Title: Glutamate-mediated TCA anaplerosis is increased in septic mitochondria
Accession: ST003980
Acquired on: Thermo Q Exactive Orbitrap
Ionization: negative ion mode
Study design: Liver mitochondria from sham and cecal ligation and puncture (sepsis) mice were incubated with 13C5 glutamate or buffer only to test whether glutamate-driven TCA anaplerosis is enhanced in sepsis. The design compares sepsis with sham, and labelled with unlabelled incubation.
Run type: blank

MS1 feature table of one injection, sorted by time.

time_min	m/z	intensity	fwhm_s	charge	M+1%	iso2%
0.81	112.017	1.2e6	2	-	-	-
0.82	127.002	3.3e6	2	-	-	-
0.83	146.966	4.2e6	2	-	-	-
0.83	113.000	3.1e6	3	-	-	-
0.83	235.975	2.4e6	4	1	3	9
0.83	217.004	1.5e6	4	1	6	-
0.84	234.977	8.3e6	4	1	6	41
0.84	157.037	6.3e6	3	1	5	2
0.84	231.979	5.8e6	4	1	7	-
0.84	135.046	1.9e6	6	-	-	-
0.84	201.026	1.2e6	4	1	9	13
0.85	181.011	1.9e6	4	-	-	-
0.86	308.100	2.7e6	4	1	11	-
0.88	210.060	3.4e6	3	1	10	-
0.89	76.988	1.6e6	2	-	-	-
0.90	134.895	1.4e6	2	-	-	-
0.91	141.017	8.1e6	6	-	-	-
0.93	96.960	1.5e6	6	-	-	-
0.94	73.030	1.2e6	48	-	-	-
0.94	195.052	1.2e6	25	-	-	-
0.98	232.976	4.3e6	18	-	-	-
0.98	103.921	1.5e6	16	-	-	-
0.98	150.002	1.2e6	23	-	-	-
0.99	249.979	5.4e6	18	-	-	-
1.00	207.968	1.4e6	17	1	4	15
1.01	291.990	2.3e6	21	1	8	-
1.05	75.009	4.5e6	18	-	-	-
1.15	140.108	6.3e6	12	-	-	-
1.16	87.045	1.1e7	11	-	-	-
1.25	140.108	7.7e6	7	-	-	-
1.27	87.045	1.1e7	9	-	-	-
1.46	156.103	8.5e6	31	-	-	-
1.49	140.108	9.5e6	14	-	-	-
1.49	156.103	9.0e6	3	-	-	-
1.49	228.198	1.9e6	71	-	-	-
1.50	114.056	5.6e6	20	-	-	-
1.50	75.009	4.8e6	23	-	-	-
1.55	87.045	1.2e7	6	-	-	-
1.57	87.045	1.0e7	3	-	-	-
1.60	75.009	4.3e6	6	1	3	-
1.64	242.213	2.0e6	70	-	-	-
1.67	114.056	5.7e6	6	-	-	-
1.68	140.108	1.1e7	7	-	-	-
1.75	75.009	4.5e6	6	-	-	-
1.79	87.045	1.2e7	2	-	-	-
1.79	114.056	6.1e6	12	-	-	-
1.82	87.045	1.2e7	5	-	-	-
1.82	75.009	4.6e6	3	-	-	-
1.83	140.108	1.1e7	13	-	-	-
1.86	156.103	9.6e6	21	-	-	-
1.87	87.045	1.0e7	3	-	-	-
1.88	75.009	4.3e6	4	-	-	-
1.89	114.056	6.0e6	4	-	-	-
1.89	214.182	2.8e6	88	-	-	-
1.95	87.045	1.1e7	3	-	-	-
1.96	114.056	6.4e6	2	-	-	-
1.97	156.103	1.0e7	9	-	-	-
1.97	75.009	4.1e6	3	-	-	-
1.97	280.177	2.3e6	58	1	13	-
1.97	262.167	2.0e6	66	1	15	-
1.97	132.067	1.4e6	63	-	-	-
1.98	140.108	1.1e7	6	1	9	-
2.00	114.056	6.0e6	9	-	-	-
2.01	87.045	1.2e7	5	-	-	-
2.01	322.188	2.0e6	68	-	-	-
2.01	174.114	1.6e6	70	-	-	-
2.01	98.061	1.4e6	61	-	-	-
2.02	75.009	4.2e6	5	-	-	-
2.04	87.045	1.0e7	3	-	-	-
2.06	140.108	8.8e6	9	-	-	-
2.07	159.103	8.3e6	66	-	-	-
2.08	87.045	9.0e6	9	-	-	-
2.09	141.017	5.1e6	12	-	-	-
2.15	94.030	3.1e6	134	1	5	-
2.15	150.002	1.4e6	22	-	-	-
2.15	108.046	1.3e6	36	-	-	-
2.18	141.017	6.3e6	7	-	-	-
2.29	141.017	6.2e6	13	-	-	-
2.34	217.004	2.5e6	21	1	6	-
2.35	231.979	1.0e7	4	1	7	1
2.35	87.045	5.9e6	12	-	-	-
2.35	201.026	1.7e6	6	1	6	14
2.35	204.956	1.5e6	4	-	-	-
2.38	140.108	3.8e6	36	-	-	-
2.38	114.056	2.0e6	36	-	-	-
2.39	159.103	1.3e7	39	-	-	-
2.39	87.045	6.3e6	3	-	-	-
2.39	121.030	4.4e6	326	1	7	2
2.39	103.040	4.1e6	120	-	-	-
2.39	115.040	2.1e6	114	-	-	-
2.39	151.040	1.2e6	157	-	-	-
2.43	87.045	5.8e6	9	-	-	-
2.44	109.030	1.7e6	34	-	-	-
2.48	183.131	3.6e6	5	1	5	-
2.48	266.140	3.3e6	5	-	-	-
2.53	140.121	1.3e7	9	1	6	-
2.53	139.115	1.9e6	14	-	-	-
2.53	554.426	1.4e6	12	1	17	-
2.54	183.131	4.2e6	5	1	5	-
2.54	266.140	4.0e6	5	1	9	-
2.54	391.263	1.7e6	13	1	12	-
2.54	241.107	1.4e6	36	-	-	-
2.55	141.017	1.0e7	16	1	4	-
2.55	127.002	2.0e6	18	1	3	-
2.67	87.045	5.9e6	10	-	-	-
2.71	201.026	3.5e6	12	-	-	-
2.71	313.983	2.0e6	10	1	9	-
2.71	299.007	1.4e6	11	-	-	-
2.71	389.969	1.2e6	9	1	12	-
2.72	204.956	3.5e6	10	1	5	-
2.72	202.988	2.6e6	11	1	5	-
2.72	217.964	1.4e6	10	-	-	-
2.75	87.045	6.1e6	3	-	-	-
2.75	291.990	2.0e6	10	-	-	-
2.75	102.924	1.3e6	9	-	-	-
2.83	159.103	1.3e7	7	-	-	-
2.83	180.901	1.3e6	3	-	-	-
2.86	167.084	1.5e6	2	-	-	-
2.88	246.122	8.7e6	5	1	9	3
2.88	290.148	2.1e6	13	1	11	-
2.88	117.050	1.8e6	5	-	-	-
2.88	232.106	1.8e6	6	1	10	-
2.88	92.044	1.2e6	5	-	-	-
2.88	124.067	5.2e6	5	1	4	-
2.88	222.077	5.0e6	5	1	7	33
2.88	185.094	3.9e6	5	1	4	-
2.88	373.209	1.9e6	5	1	15	5
2.88	167.084	1.8e6	3	-	-	-
2.95	145.087	8.9e6	2	-	-	-
2.95	139.081	1.7e6	3	-	-	-
2.95	155.002	1.7e6	12	-	-	-
2.95	138.075	1.3e6	3	-	-	-
2.97	87.045	1.4e7	10	-	-	-
2.97	160.106	1.0e7	12	1	3	-
2.97	214.182	4.7e6	13	1	14	-
2.97	284.260	2.9e6	10	1	19	-
2.98	145.087	9.1e6	10	1	8	-
2.98	286.240	7.8e6	10	1	17	1
2.98	346.211	6.8e6	9	1	14	-
2.98	234.977	6.8e6	10	1	7	41
2.98	232.976	3.7e6	12	1	7	-
2.98	300.255	2.9e6	9	-	-	-
2.98	171.103	2.1e6	14	-	-	-
2.98	175.098	2.1e6	12	1	9	-
2.98	170.083	1.4e6	14	-	-	-
2.99	126.905	1.7e6	14	-	-	-
2.99	96.960	1.4e6	13	-	-	-
3.01	115.040	2.7e6	107	-	-	-
3.01	101.025	2.3e6	14	1	5	-
3.01	115.921	1.8e6	13	-	-	-
3.01	117.056	1.7e6	14	-	-	-
3.01	173.082	1.2e6	13	-	-	-
3.02	89.025	4.3e6	16	-	-	-
3.06	116.929	2.7e6	58	-	-	-
3.06	215.011	1.7e6	29	1	10	-
3.07	127.015	3.7e6	29	1	4	-
3.07	241.107	3.3e6	16	-	-	-
3.07	122.025	1.8e6	34	-	-	-
3.10	87.045	9.6e6	2	-	-	-
3.13	87.045	8.9e6	5	-	-	-
3.14	291.990	3.7e6	17	1	7	-
3.15	249.979	1.2e6	59	-	-	-
3.16	141.017	1.1e7	8	-	-	-
3.23	141.017	8.1e6	9	-	-	-
3.29	159.103	1.6e7	15	-	-	-
3.29	262.167	1.4e6	223	-	-	-
3.33	140.108	4.1e6	22	-	-	-
3.33	322.188	1.6e6	307	-	-	-
3.50	103.040	3.9e6	4	-	-	-
3.54	103.040	4.0e6	2	-	-	-
3.64	141.017	9.2e6	19	-	-	-
3.71	103.040	4.6e6	23	-	-	-
3.72	141.017	9.0e6	5	-	-	-
3.75	141.017	9.2e6	5	-	-	-
4.15	141.017	9.0e6	5	-	-	-
4.16	103.040	3.5e6	10	-	-	-
4.22	103.040	3.8e6	8	-	-	-
4.27	141.017	9.0e6	3	-	-	-
4.32	103.040	3.9e6	11	-	-	-
4.33	141.017	1.1e7	21	-	-	-
4.33	140.108	4.8e6	127	1	9	-
4.33	212.076	3.3e6	97	-	-	-
4.33	127.002	2.0e6	242	-	-	-
4.67	141.017	9.4e6	4	-	-	-
4.67	103.040	3.6e6	11	-	-	-
4.75	103.040	3.9e6	9	-	-	-
4.88	103.040	3.6e6	4	-	-	-
5.04	141.017	1.2e7	26	-	-	-
5.04	114.056	2.2e6	40	-	-	-
5.31	141.017	8.1e6	5	-	-	-
5.36	103.040	3.6e6	15	-	-	-
5.44	127.015	2.5e6	52	-	-	-
5.49	141.017	8.7e6	4	-	-	-
5.71	141.017	9.0e6	15	-	-	-
5.71	140.108	3.6e6	7	-	-	-
5.74	87.045	6.4e6	4	-	-	-
5.88	87.045	5.9e6	5	-	-	-
5.97	141.017	9.0e6	14	-	-	-
5.97	103.040	3.3e6	10	-	-	-
6.08	87.045	5.6e6	4	-	-	-
